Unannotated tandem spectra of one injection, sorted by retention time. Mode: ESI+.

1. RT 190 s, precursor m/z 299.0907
m/e;relative abundance
299.0891;100.00
281.0811;86.67
266.0571;32.98
123.0442;11.15
93.0699;9.38
84.0807;8.76
161.0598;8.11
189.0544;7.45
225.0932;6.85
133.1003;6.40
278.0357;6.32
291.8909;6.29
121.1010;5.70
258.8705;5.60
109.0759;5.00
79.1058;4.87
55.0544;4.85
83.0851;4.77

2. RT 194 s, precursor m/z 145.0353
m/e;relative abundance
122.0191;100.00
84.9598;13.64
97.0076;7.85
117.0697;7.13
121.9661;6.82

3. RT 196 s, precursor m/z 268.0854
m/e;relative abundance
245.0693;100.00
227.0589;56.79
263.0798;40.11
171.0325;8.19
209.0486;7.29
189.0431;5.61
246.0733;4.55

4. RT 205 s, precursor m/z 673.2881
m/e;relative abundance
344.1722;100.00
361.1159;75.05
343.1647;38.94
329.1464;38.55
205.0709;36.13
204.0633;34.81
501.1855;33.98
163.0602;30.88
641.2606;25.00
673.2853;21.20
319.1041;16.97
393.1435;14.37
227.0552;11.61
317.1258;11.37
345.1766;8.94
320.1114;5.36
228.0631;5.16
271.1442;5.10

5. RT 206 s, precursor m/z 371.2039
m/e;relative abundance
371.2033;100.00
84.0808;4.79
279.1570;3.35
151.1122;2.46
116.0710;2.29
298.3127;2.28
70.0654;2.27
130.0299;2.07

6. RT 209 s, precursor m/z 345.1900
m/e;relative abundance
345.1879;100.00
273.1668;55.52
274.1703;2.37

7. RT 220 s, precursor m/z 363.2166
m/e;relative abundance
175.1115;100.00
193.1221;85.11
345.2063;57.62
363.2192;50.68
147.1165;32.81
81.0700;16.53
105.0696;12.60
133.1006;6.73
119.0858;6.72
93.0700;6.24
91.0541;5.90
346.2088;5.63
95.0854;5.49
69.0704;5.06
327.1941;4.84
107.0858;4.58
79.0541;4.56
193.7664;4.53

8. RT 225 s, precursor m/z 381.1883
m/e;relative abundance
381.1873;100.00
84.0808;8.82
107.0855;6.19
147.0437;5.08
363.1782;4.88
228.0477;3.85
192.8047;3.80
280.0151;3.73
116.9176;3.22

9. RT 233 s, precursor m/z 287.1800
m/e;relative abundance
270.1482;100.00
228.1380;19.93
271.1520;7.59
214.1599;7.50

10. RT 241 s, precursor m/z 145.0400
m/e;relative abundance
122.0191;100.00
84.9597;12.36
97.0074;7.63
121.9660;6.88
117.0698;6.74

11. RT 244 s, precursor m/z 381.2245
m/e;relative abundance
381.2253;100.00
363.1785;4.92
84.0810;3.44
81.0702;2.87
86.0965;2.73
337.2422;2.69
255.3050;2.66
109.1017;2.52

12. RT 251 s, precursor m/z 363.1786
m/e;relative abundance
303.1910;100.00
81.0700;77.34
347.1824;73.19
95.0496;50.20
95.0856;49.07
150.0893;41.50
79.0545;41.21
84.0808;40.80
111.9102;40.53
97.0639;37.04
69.0701;33.42

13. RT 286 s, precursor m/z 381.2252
m/e;relative abundance
381.2247;100.00
133.1011;5.35
67.0545;4.73
95.0856;4.62
93.0701;4.31
149.1330;3.71
71.0856;3.67
79.0542;3.63
69.0704;3.60
81.0698;3.59
105.0695;3.43
159.1181;3.43
128.1635;3.41
120.0338;3.09
62.8903;3.02
57.9926;2.47

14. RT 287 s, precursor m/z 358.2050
m/e;relative abundance
335.1886;100.00
317.1780;52.73
353.1994;14.40
336.1917;6.96
311.2760;5.58

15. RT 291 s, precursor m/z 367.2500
m/e;relative abundance
367.2464;100.00
305.2088;4.77
95.0856;4.50
349.2021;3.97
198.1495;3.62
119.0860;3.59
81.0703;3.47
350.2364;3.42
349.3260;3.17
109.1013;3.04
105.0701;2.92
332.2928;2.82
103.9602;2.76
93.0702;2.59
163.1113;2.57
145.1016;2.53
71.0857;2.44
72.0816;2.42

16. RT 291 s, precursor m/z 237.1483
m/e;relative abundance
191.1428;100.00
237.1466;76.22
81.0701;34.03
109.0649;30.74
219.1383;26.98
95.0856;23.63
107.0857;12.70
67.0545;12.22
177.1273;12.08
201.1270;11.36
135.0800;10.99
109.1013;9.78
121.0646;9.75
173.1318;9.46
121.1006;9.39
107.0490;9.32
159.1172;9.32
57.0703;8.35

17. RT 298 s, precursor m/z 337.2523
m/e;relative abundance
209.1326;100.00
319.2429;64.60
337.2475;63.82
227.1436;51.12
293.2254;7.47
319.1887;7.17
85.0647;6.78
109.1011;6.77
171.1171;6.75
81.0700;6.27
107.0854;6.15
147.1167;4.79
159.1174;4.67
301.2170;4.63
157.1011;4.47
93.0701;4.43
240.8514;4.20
143.0855;4.19

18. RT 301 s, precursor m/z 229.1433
m/e;relative abundance
147.1169;100.00
229.1413;70.41
165.1280;45.90
81.0702;34.79
157.1017;26.66
105.0701;21.95
123.1169;18.90
119.0856;12.65
133.1014;11.39
175.1122;11.33
121.1012;10.61
91.0543;8.83
173.1332;8.01
95.0856;7.61
107.0857;7.21
159.1169;7.06
131.0854;6.96
93.0702;6.80

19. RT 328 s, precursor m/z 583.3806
m/e;relative abundance
583.3832;100.00
146.0600;35.33
192.0659;18.15
174.0552;6.96
147.0647;5.63
446.2757;4.99
146.0504;4.56
540.8788;4.51
219.1940;4.18
76.0531;3.52

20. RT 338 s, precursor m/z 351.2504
m/e;relative abundance
351.2503;100.00
95.0852;2.54
314.2510;2.33
81.0701;2.22
210.0290;2.09
207.0642;1.97
175.1459;1.94
149.1330;1.86
259.2028;1.83
287.8416;1.83
241.1947;1.74
77.9063;1.57
79.0537;1.53

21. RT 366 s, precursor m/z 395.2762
m/e;relative abundance
395.2779;100.00
81.0699;10.80
95.0855;10.30
93.0699;6.89
149.1324;6.64
163.1478;6.20
121.1009;5.19
187.1475;5.12
133.1019;5.09

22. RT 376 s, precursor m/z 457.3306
m/e;relative abundance
95.0855;100.00
177.1636;83.01
121.1011;71.00
457.3247;65.14
109.1011;61.77
135.1166;55.22
161.1323;53.81
189.1637;53.17
107.0854;51.95
119.0855;49.88
149.1322;49.39
133.1008;48.61
175.1481;45.31
155.0101;41.28
173.1324;40.23
147.1165;39.09
81.0699;38.67
98.9841;34.50

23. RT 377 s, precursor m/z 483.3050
m/e;relative abundance
419.3236;100.00
333.2387;10.71
59.9399;6.34

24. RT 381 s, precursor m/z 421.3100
m/e;relative abundance
421.3062;100.00
187.1480;47.24
119.0852;41.46
95.0856;40.70
145.1011;39.09
173.1326;38.70
175.1478;38.70
199.1478;35.62
185.1323;35.40
201.1634;34.08
109.1009;31.81
107.0853;28.44
161.1325;28.44
159.1164;27.93
183.1169;27.17
121.1008;26.46
81.0703;22.73
233.1547;20.19

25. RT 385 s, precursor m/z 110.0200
m/e;relative abundance
87.0040;100.00
77.9988;12.47
96.0092;9.85
88.0042;5.92
67.0545;5.07

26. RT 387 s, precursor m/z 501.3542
m/e;relative abundance
501.3583;100.00
104.1073;30.13
443.2511;9.25
194.0705;8.76
346.0056;7.32
349.9637;6.31
77.1091;5.87
70.0873;5.31

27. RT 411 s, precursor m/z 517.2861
m/e;relative abundance
517.2860;100.00
176.9923;75.29
251.0291;50.54
195.0028;14.37
425.2409;11.51
259.8692;6.81
81.0698;6.66
311.3047;6.48
338.0077;6.46
167.8074;6.32
61.0243;4.74

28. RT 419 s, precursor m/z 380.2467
m/e;relative abundance
339.2201;100.00
321.2096;57.13
357.2309;47.56
340.2235;8.12
338.1854;7.63
322.2143;5.76

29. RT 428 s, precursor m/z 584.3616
m/e;relative abundance
561.3458;100.00
543.3341;21.04
562.3476;16.48
84.9598;5.91
515.3448;5.81
579.3562;5.18
467.3951;5.13
243.8997;4.72
372.1808;4.68
152.0639;4.66
375.3886;4.39

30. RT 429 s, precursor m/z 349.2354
m/e;relative abundance
349.2346;100.00
152.1075;10.87
148.0100;5.26
82.0915;4.53

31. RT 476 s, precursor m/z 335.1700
m/e;relative abundance
335.1661;100.00
333.1503;34.74
331.1334;10.70
90.9475;5.35
72.9372;5.30
255.0666;4.70
283.1129;4.16
237.0574;2.33
281.0986;1.81
128.9632;1.75
55.9348;1.48
215.0524;1.40

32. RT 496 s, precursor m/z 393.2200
m/e;relative abundance
329.1767;100.00
347.1880;32.76
309.1502;31.76
307.1364;19.31
311.1660;19.24
327.1604;13.44
330.1808;8.89

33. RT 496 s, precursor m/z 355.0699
m/e;relative abundance
91.0574;100.00
285.0093;52.44
73.0471;41.99
355.0699;37.99
95.0160;19.25
93.0368;13.77
268.9787;9.66
131.0887;9.45
79.0213;9.01
75.0263;8.28
117.0729;7.47
61.0109;7.45
60.0448;6.96
77.0057;6.49
331.3020;6.28
303.0199;5.55
313.2921;4.62
286.0098;4.01

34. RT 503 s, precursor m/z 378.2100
m/e;relative abundance
337.1823;100.00
355.1927;88.92
335.1668;54.98
333.1496;13.01
356.1963;12.61
72.9374;11.86
353.1772;6.11
338.1865;6.01
237.0575;4.43
255.0676;4.20
336.1733;4.20
90.9478;4.16

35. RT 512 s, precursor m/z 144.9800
m/e;relative abundance
121.9661;100.00
62.9295;19.73
103.9555;10.52
144.9821;5.09

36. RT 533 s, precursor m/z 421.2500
m/e;relative abundance
357.2082;100.00
375.2176;31.52
337.1817;21.91
339.1984;21.11
335.1643;18.33
358.2105;14.90
355.1925;9.62

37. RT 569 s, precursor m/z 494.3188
m/e;relative abundance
365.1672;100.00
309.1042;64.26
253.0423;58.15
421.2298;28.47
57.0703;23.57
366.1717;4.99
365.2101;4.90

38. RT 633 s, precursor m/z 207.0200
m/e;relative abundance
115.9640;100.00
133.9744;30.05
184.0015;10.99

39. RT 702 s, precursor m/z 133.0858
m/e;relative abundance
89.0598;100.00
89.0020;41.21
98.0073;25.22
64.9276;8.81
123.9644;5.98
93.8889;4.40
90.0009;4.24

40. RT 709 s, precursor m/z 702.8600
m/e;relative abundance
226.9510;100.00
158.9644;50.59
90.9766;47.88
97.7564;8.61
163.3444;7.33
95.6993;6.05
51.7111;4.95

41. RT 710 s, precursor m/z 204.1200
m/e;relative abundance
113.9636;100.00
131.9741;37.30
154.9901;9.30
112.9666;9.21
72.9373;6.71

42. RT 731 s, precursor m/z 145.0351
m/e;relative abundance
122.0192;100.00
121.9661;30.62
84.9598;16.63
97.0076;9.42
62.9295;5.55

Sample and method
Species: Mus musculus
Mass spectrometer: Q Exactive
Latitude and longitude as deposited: 42.06 N, 87.67 W
Treatment: BBS (control)
Time: surgery
Method: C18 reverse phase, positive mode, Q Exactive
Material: stool
Strain: C57BL/6N
Sleep: sleep deprivation
Extract: methanol-water (1:1)
Project: ONR Primary - Stool
Tags: sleep, GNPS, ONR, Stool, Metabolomics
